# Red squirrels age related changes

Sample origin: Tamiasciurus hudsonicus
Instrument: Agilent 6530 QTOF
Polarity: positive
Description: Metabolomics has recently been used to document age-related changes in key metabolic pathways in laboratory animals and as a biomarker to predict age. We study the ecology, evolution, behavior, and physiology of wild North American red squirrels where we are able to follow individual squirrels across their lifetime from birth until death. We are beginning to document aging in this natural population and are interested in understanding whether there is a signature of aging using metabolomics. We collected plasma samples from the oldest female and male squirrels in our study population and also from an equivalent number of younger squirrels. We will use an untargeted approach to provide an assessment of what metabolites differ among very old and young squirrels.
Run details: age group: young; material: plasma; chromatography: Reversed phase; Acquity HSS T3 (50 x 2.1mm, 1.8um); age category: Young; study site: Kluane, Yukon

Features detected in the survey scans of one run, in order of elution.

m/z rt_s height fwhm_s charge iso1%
595.382 1335 1.2e4 4 1 40
145.955 1335 1.1e4 6 - -
99.969 1335 1.0e4 6 - -
347.258 1335 9.8e3 3 - -
504.310 1335 9.3e3 3 1 37
140.995 1335 8.8e3 6 - -
590.424 1335 4.9e3 3 - -
116.986 1335 4.6e3 5 - -
167.013 1335 4.2e3 5 - -
721.574 1335 3.4e3 3 - -
182.983 1335 3.3e3 5 - -
529.355 1335 3.1e3 2 - -
158.999 1335 3.0e3 6 - -
639.409 1336 1.1e4 3 1 39
329.177 1336 9.9e3 3 - -
357.241 1336 7.9e3 2 - -
305.246 1336 7.0e3 5 1 28
510.352 1336 6.0e3 6 1 44
634.450 1336 4.0e3 4 1 54
263.237 1336 3.9e3 3 - -
142.990 1336 3.6e3 4 - -
439.318 1336 3.5e3 2 - -
317.248 1336 2.8e3 3 - -
683.434 1336 1.1e4 3 1 42
592.335 1336 8.0e3 4 - -
640.408 1336 4.4e3 6 1 36
576.280 1336 4.3e3 6 - -
678.476 1336 4.1e3 4 - -
561.383 1336 4.0e3 3 - -
449.777 1336 3.2e3 2 - -
722.512 1336 2.7e3 4 - -
276.634 1337 1.7e4 7 2 35
297.148 1337 1.2e4 9 2 42
275.634 1337 9.1e3 2 2 25
727.460 1337 7.4e3 4 1 46
416.775 1337 7.1e3 3 - -
277.633 1337 6.4e3 7 - -
774.972 1337 4.7e3 2 2 78
298.146 1337 4.7e3 8 2 54
526.803 1337 4.5e3 2 - -
